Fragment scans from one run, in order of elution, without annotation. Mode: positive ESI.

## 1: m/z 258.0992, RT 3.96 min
164.083 | 1000
243.161 | 677
240.134 | 596
239.128 | 556
180.036 | 485
239.148 | 445
204.136 | 414
159.108 | 364
241.185 | 334
256.176 | 334
210.151 | 323
211.141 | 303
199.132 | 242
216.901 | 152

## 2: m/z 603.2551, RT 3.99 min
365.137 | 1000
366.136 | 173
261.108 | 142
337.106 | 45
336.975 | 42
262.110 | 41

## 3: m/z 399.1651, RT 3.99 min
233.104 | 1000
293.103 | 681
399.171 | 652
337.131 | 440
193.086 | 419
189.061 | 394
149.063 | 365
89.061 | 353
142.089 | 336
277.164 | 295
168.093 | 282
213.157 | 270
363.174 | 270
163.091 | 266
275.035 | 237
209.121 | 232
195.029 | 224
159.125 | 216

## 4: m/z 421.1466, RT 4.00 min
421.150 | 1000
261.106 | 243
419.242 | 225
163.075 | 109
419.207 | 102
233.085 | 88
419.174 | 82
185.111 | 72
383.100 | 71
345.111 | 65
151.119 | 65
189.098 | 61
285.123 | 60
322.196 | 57
221.118 | 56
311.030 | 54
404.186 | 54
247.210 | 53

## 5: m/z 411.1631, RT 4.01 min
411.158 | 1000
351.143 | 343
409.180 | 298
409.275 | 258
261.117 | 209
107.076 | 195
177.115 | 185
183.100 | 174
241.049 | 153
363.225 | 148
249.148 | 146
409.243 | 141
231.108 | 136
163.835 | 134
325.081 | 122
189.076 | 120
349.227 | 120
143.104 | 115

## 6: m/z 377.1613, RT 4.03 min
258.102 | 1000
313.097 | 188
295.081 | 163
105.030 | 115
215.019 | 110
160.989 | 96
197.009 | 66
314.103 | 58
249.097 | 55
179.000 | 52
163.080 | 49

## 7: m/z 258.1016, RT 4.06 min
215.026 | 1000
160.993 | 756
105.032 | 641
197.007 | 597
164.081 | 584
179.001 | 406
163.080 | 400
258.099 | 337
239.142 | 281
240.139 | 259
229.082 | 250
247.089 | 206
175.117 | 194
123.039 | 188
171.080 | 188
246.123 | 178
225.110 | 172
97.066 | 166

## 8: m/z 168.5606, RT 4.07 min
105.036 | 1000
106.036 | 157

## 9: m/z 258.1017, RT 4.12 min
215.020 | 1000
258.102 | 675
197.011 | 619
179.002 | 532
163.074 | 453
164.079 | 327
160.989 | 305
239.127 | 211
240.128 | 182
209.060 | 155
214.992 | 155
175.012 | 154
105.034 | 150
255.060 | 124
117.092 | 121
171.030 | 120
197.078 | 111
160.966 | 92

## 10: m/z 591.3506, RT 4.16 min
353.228 | 1000
261.112 | 945
262.107 | 231
354.232 | 214
260.088 | 111
352.223 | 99
351.214 | 94
259.076 | 88
337.119 | 76
365.142 | 74
353.168 | 70
179.122 | 60
125.092 | 59
277.160 | 58
181.055 | 55
93.073 | 53
271.102 | 52
207.100 | 52

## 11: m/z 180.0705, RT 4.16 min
105.035 | 1000
163.069 | 237
104.992 | 161
107.022 | 158
161.090 | 130
173.037 | 113
111.073 | 90
161.128 | 76
106.039 | 54

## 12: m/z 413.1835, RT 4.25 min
149.064 | 1000
235.133 | 650
203.096 | 411
351.136 | 390
247.123 | 350
191.113 | 332
175.111 | 273
307.127 | 263
193.091 | 257
295.144 | 228
261.113 | 218
115.040 | 210
105.045 | 202
177.036 | 194
241.082 | 191
179.108 | 183
249.145 | 178
193.070 | 175

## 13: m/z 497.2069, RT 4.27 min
259.094 | 1000
261.109 | 789
497.203 | 237
260.098 | 151
262.114 | 107

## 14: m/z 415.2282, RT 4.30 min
261.109 | 1000
415.230 | 322
259.081 | 189
262.116 | 173
259.102 | 127
413.255 | 116
155.065 | 101
179.059 | 92
257.137 | 79
163.071 | 76
175.125 | 71
142.078 | 67
295.158 | 62
199.114 | 61
257.093 | 59
399.156 | 58
95.055 | 57
191.080 | 57

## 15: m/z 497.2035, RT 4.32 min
261.111 | 1000
497.201 | 667
259.094 | 217
262.114 | 117
437.179 | 116
377.166 | 94
495.145 | 63
175.106 | 60
259.059 | 54
438.177 | 49
495.202 | 42
295.171 | 41

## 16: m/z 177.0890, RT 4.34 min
177.088 | 1000
104.998 | 198

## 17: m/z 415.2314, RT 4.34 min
415.226 | 1000
189.116 | 244
227.128 | 218
261.112 | 200
175.110 | 148
227.096 | 125
261.032 | 87
295.166 | 74
151.117 | 72
125.103 | 63
239.147 | 56
253.158 | 54
95.051 | 51
133.101 | 50
190.110 | 50
197.104 | 45
218.077 | 44
236.145 | 44

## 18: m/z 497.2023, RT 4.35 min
261.112 | 1000
497.196 | 511
377.162 | 147
437.179 | 99
262.108 | 84
175.109 | 74
337.106 | 63
259.097 | 56
495.292 | 45
233.084 | 44

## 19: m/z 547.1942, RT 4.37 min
337.104 | 1000
233.077 | 173
338.109 | 107
261.097 | 47

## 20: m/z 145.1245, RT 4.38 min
145.122 | 1000
103.069 | 254
122.022 | 156
106.013 | 148
117.092 | 144
115.075 | 120
121.999 | 114
104.084 | 110
116.955 | 108
109.102 | 106

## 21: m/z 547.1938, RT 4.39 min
337.103 | 1000
338.104 | 196
233.081 | 160
261.098 | 50
545.291 | 44
335.180 | 42
339.098 | 41

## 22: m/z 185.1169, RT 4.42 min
185.117 | 1000
99.076 | 127
181.948 | 88
143.105 | 70
181.127 | 66
105.020 | 59

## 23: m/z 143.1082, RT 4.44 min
97.102 | 1000
126.103 | 486
99.961 | 467

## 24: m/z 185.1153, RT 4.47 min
185.113 | 1000
128.112 | 170
105.011 | 139
160.940 | 130
105.031 | 123
155.042 | 113
163.029 | 87
167.098 | 66

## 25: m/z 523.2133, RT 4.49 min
523.217 | 1000
463.200 | 474
283.133 | 138
403.179 | 138
262.115 | 129
521.280 | 105
315.158 | 102
520.298 | 99
349.171 | 88
261.109 | 87
521.334 | 87
165.096 | 78
184.124 | 74
327.188 | 73
105.027 | 72
185.112 | 72
255.153 | 71
367.104 | 67

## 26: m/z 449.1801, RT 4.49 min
449.179 | 1000
333.098 | 170
447.243 | 53
447.206 | 46
447.167 | 41
259.149 | 40
189.110 | 38
430.258 | 37
245.140 | 35
334.109 | 29
228.124 | 28
391.199 | 28
339.151 | 27
429.259 | 27
283.260 | 26
359.151 | 25
233.083 | 25
249.113 | 24

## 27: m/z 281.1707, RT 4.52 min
281.170 | 1000
247.239 | 183
97.064 | 143
211.084 | 143
108.066 | 133
195.177 | 131
265.168 | 131
223.167 | 122
189.106 | 110
150.130 | 109
85.027 | 107
279.166 | 103
137.102 | 101
109.102 | 99
155.001 | 95
263.191 | 95
194.060 | 91
160.988 | 90

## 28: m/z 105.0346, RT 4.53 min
105.033 | 1000
86.066 | 105

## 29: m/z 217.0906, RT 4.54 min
197.016 | 1000
215.030 | 971
160.979 | 565
201.112 | 565
183.109 | 536
199.141 | 261
195.042 | 159

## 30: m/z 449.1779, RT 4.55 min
449.176 | 1000
429.248 | 168
447.274 | 121
229.066 | 100
227.128 | 94
447.221 | 94
259.160 | 82
149.067 | 81
241.151 | 75
233.062 | 66
447.184 | 61
430.249 | 59
117.092 | 55
163.078 | 55
282.089 | 53
245.120 | 52
193.084 | 51
269.122 | 51

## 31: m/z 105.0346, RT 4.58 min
105.034 | 1000
105.070 | 160

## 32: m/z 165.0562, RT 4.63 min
165.055 | 1000
121.032 | 114
91.057 | 88
100.993 | 86
105.034 | 78

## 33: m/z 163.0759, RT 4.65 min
105.033 | 1000
106.041 | 308
105.014 | 237
101.099 | 229

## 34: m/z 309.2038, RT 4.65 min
309.201 | 1000
123.044 | 591
307.167 | 480
293.206 | 464
291.190 | 425
211.134 | 365
181.123 | 357
95.093 | 294
292.135 | 290
175.113 | 286
249.194 | 254
135.080 | 246
193.118 | 246
107.083 | 242
138.063 | 222
166.088 | 210
181.090 | 210
307.094 | 210

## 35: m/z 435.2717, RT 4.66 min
435.269 | 1000
433.247 | 296
233.083 | 175
245.088 | 120
433.197 | 120
217.144 | 99
417.254 | 99
131.176 | 97
227.128 | 97
419.249 | 96
318.160 | 93
277.142 | 91
223.152 | 90
237.151 | 79
263.114 | 79
334.205 | 79
378.168 | 79
219.105 | 78

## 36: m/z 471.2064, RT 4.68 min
261.110 | 1000
233.081 | 443
469.147 | 233
245.141 | 207
227.128 | 126
453.244 | 116
262.119 | 94
163.113 | 78
283.155 | 77
469.040 | 61
469.266 | 59
261.034 | 53
233.141 | 45
228.037 | 43
368.219 | 41

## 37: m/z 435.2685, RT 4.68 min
433.262 | 1000
433.233 | 891
433.161 | 446
141.098 | 270
167.100 | 249
415.273 | 246
236.076 | 235
216.110 | 221
414.274 | 218
175.095 | 211
245.092 | 207
213.112 | 200
311.004 | 200
261.100 | 190
305.144 | 182
345.188 | 182
259.197 | 176
350.084 | 172

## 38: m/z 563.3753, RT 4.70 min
563.374 | 1000
353.101 | 245
561.336 | 74
337.105 | 69
354.105 | 64
233.080 | 41
261.109 | 34
249.151 | 22
145.100 | 21
355.250 | 20
354.076 | 20
423.265 | 20
251.133 | 19
251.067 | 18
321.162 | 18
323.142 | 18
215.127 | 17
391.084 | 17

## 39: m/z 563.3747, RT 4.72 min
563.371 | 1000
353.105 | 176
561.342 | 121
323.191 | 63
337.112 | 62
227.134 | 55
365.124 | 46
233.079 | 41
354.104 | 38
321.163 | 31
354.078 | 25
205.033 | 24
353.203 | 24
543.299 | 24
261.114 | 24
363.233 | 23
117.015 | 21
276.173 | 21

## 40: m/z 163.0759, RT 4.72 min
163.077 | 1000
105.035 | 621
106.000 | 72
121.106 | 48

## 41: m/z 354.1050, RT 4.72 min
352.199 | 1000
189.057 | 842
288.070 | 693
311.166 | 614
295.215 | 570
235.084 | 544
345.126 | 518
234.084 | 482
251.155 | 465
285.089 | 456
222.049 | 447
337.225 | 439
181.087 | 430
173.042 | 421
167.071 | 412
279.159 | 412
289.187 | 412
211.137 | 403

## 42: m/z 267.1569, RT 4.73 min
267.156 | 1000
249.147 | 200
227.137 | 142
203.168 | 133
190.068 | 131
265.213 | 131
251.198 | 125
229.030 | 123
126.134 | 118
179.005 | 114
231.112 | 114
250.050 | 114
249.181 | 88
215.019 | 86
205.194 | 69

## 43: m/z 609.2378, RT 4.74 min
337.094 | 1000
549.218 | 875
365.139 | 821
550.222 | 792
365.104 | 558
227.143 | 479
295.065 | 471
267.161 | 454
265.144 | 367
338.113 | 362
606.345 | 358
187.120 | 354
607.324 | 329
429.191 | 325
119.050 | 317
194.107 | 312
169.057 | 308
489.213 | 308

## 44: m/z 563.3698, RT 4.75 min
563.368 | 1000
337.105 | 414
561.344 | 218
261.111 | 173
561.383 | 115
365.120 | 108
561.281 | 102
338.115 | 100
353.185 | 92
374.204 | 92
323.235 | 91
560.315 | 91
143.087 | 89
371.140 | 87
403.272 | 86
161.096 | 83
353.095 | 82
369.187 | 82

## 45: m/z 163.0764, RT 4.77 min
163.077 | 1000
105.033 | 365
105.002 | 79
135.076 | 61
106.038 | 27

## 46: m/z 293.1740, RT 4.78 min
293.175 | 1000
235.132 | 365
111.082 | 225
151.088 | 199
277.212 | 188
225.101 | 185
291.139 | 177
183.098 | 168
177.086 | 162
161.096 | 160
291.262 | 160
204.115 | 154
237.138 | 154
275.193 | 154
221.115 | 148
275.148 | 148
277.147 | 148
93.066 | 137

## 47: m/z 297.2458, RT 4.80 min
279.235 | 1000
295.189 | 269
277.178 | 224
133.101 | 210
161.124 | 201
177.088 | 184
117.094 | 176
185.109 | 161
261.175 | 159
121.105 | 150
280.249 | 150
171.099 | 147
233.220 | 147
97.052 | 145
150.145 | 145
211.100 | 145
297.250 | 145
183.134 | 122

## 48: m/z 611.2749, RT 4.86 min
365.139 | 1000
609.252 | 292
366.139 | 189
337.252 | 79
489.185 | 55
183.107 | 46
167.088 | 41
367.148 | 41

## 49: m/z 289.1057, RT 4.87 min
289.108 | 1000
235.209 | 170
177.175 | 139
265.059 | 129
99.079 | 112
227.153 | 112
183.131 | 110
261.217 | 89
270.209 | 89
217.200 | 86
223.051 | 84
287.285 | 84
252.213 | 79
210.223 | 76
251.198 | 74
209.122 | 72
245.176 | 72
269.197 | 70

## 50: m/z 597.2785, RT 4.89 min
227.123 | 1000
595.368 | 982
287.240 | 780
582.366 | 697
253.029 | 679
283.144 | 670
87.062 | 661
163.144 | 661
359.067 | 661
300.169 | 642
335.178 | 606
351.256 | 596
191.101 | 587
279.130 | 587
281.135 | 587
371.221 | 587
595.260 | 578
249.157 | 569

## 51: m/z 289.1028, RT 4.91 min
289.100 | 1000
163.108 | 164
269.206 | 133
253.212 | 128
201.159 | 124
99.078 | 118
121.096 | 110
251.193 | 101
231.174 | 99
235.215 | 97
155.068 | 89
287.152 | 85
228.167 | 77
209.142 | 72
253.180 | 68
217.267 | 62
227.195 | 60
285.841 | 27

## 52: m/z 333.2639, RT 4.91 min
149.058 | 1000
297.252 | 389
279.239 | 245
149.029 | 230
150.066 | 217
111.070 | 198
312.141 | 196
173.119 | 183
280.236 | 172
305.179 | 172
331.151 | 172
109.097 | 167
159.079 | 167
157.125 | 157
97.056 | 136
201.078 | 136
114.884 | 133
212.124 | 130

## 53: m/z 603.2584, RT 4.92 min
365.137 | 1000
261.113 | 358
337.106 | 275
366.141 | 223
365.069 | 122
262.119 | 109
289.105 | 72
365.032 | 70
125.032 | 63
338.116 | 59
601.342 | 58
287.159 | 51
356.165 | 51
363.175 | 51
473.296 | 51
338.032 | 51
277.164 | 49
311.196 | 49

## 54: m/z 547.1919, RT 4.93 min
337.106 | 1000
233.076 | 156
335.089 | 144
338.108 | 82
545.332 | 81
261.107 | 65

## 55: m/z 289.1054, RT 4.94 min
289.103 | 1000
271.184 | 264
195.175 | 212
243.091 | 196
253.180 | 190
269.168 | 190
217.189 | 149
160.028 | 147
109.074 | 141
235.206 | 139
287.156 | 139
252.206 | 128
253.214 | 120
247.097 | 109
159.106 | 106
164.099 | 103
157.085 | 87
236.197 | 79

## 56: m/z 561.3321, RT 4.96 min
561.339 | 1000
401.220 | 944
543.314 | 921
387.244 | 680
227.132 | 601
337.097 | 565
189.119 | 552
559.292 | 523
387.210 | 461
373.209 | 431
369.236 | 408
544.327 | 399
355.204 | 356
365.138 | 340
245.136 | 337
261.102 | 301
525.303 | 284
335.190 | 278

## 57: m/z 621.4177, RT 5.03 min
621.417 | 1000
307.095 | 408
619.382 | 84
337.114 | 72
338.110 | 61
303.123 | 56
303.183 | 54
233.083 | 43
308.104 | 40
601.358 | 40
291.941 | 39
308.083 | 35
308.022 | 35
339.212 | 33
261.100 | 31
352.935 | 31
436.216 | 31
584.231 | 30

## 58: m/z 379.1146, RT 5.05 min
379.116 | 1000
377.178 | 149
215.134 | 84
263.100 | 72
175.156 | 69
201.062 | 64
317.166 | 60
360.137 | 59
89.055 | 58
279.157 | 58
313.120 | 57
163.068 | 56
173.099 | 55
237.087 | 55
363.264 | 53
335.210 | 48
181.117 | 47
246.156 | 47

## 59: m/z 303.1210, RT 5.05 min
303.118 | 1000
284.272 | 149
301.069 | 135
161.144 | 130
181.077 | 117
244.937 | 117
251.115 | 114
207.141 | 105
135.021 | 103
285.155 | 103
225.102 | 96
111.045 | 92
249.230 | 92
191.018 | 85
207.001 | 85
268.125 | 78
234.091 | 76
209.786 | 53

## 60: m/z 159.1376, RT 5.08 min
101.057 | 1000
123.049 | 947
131.091 | 869
97.064 | 789
89.065 | 723
103.075 | 697
89.039 | 605
99.066 | 605
146.963 | 447

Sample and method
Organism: Homo sapiens
MS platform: maXis
Study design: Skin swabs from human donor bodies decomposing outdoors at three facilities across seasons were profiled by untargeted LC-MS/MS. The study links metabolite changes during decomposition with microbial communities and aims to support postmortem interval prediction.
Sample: treatment: decomposition of donor body outdoors; method: reverse phase C18, positive ESI, maXis II; extract: 80% methanol; material: skin swab; clinical group: deceased
Study: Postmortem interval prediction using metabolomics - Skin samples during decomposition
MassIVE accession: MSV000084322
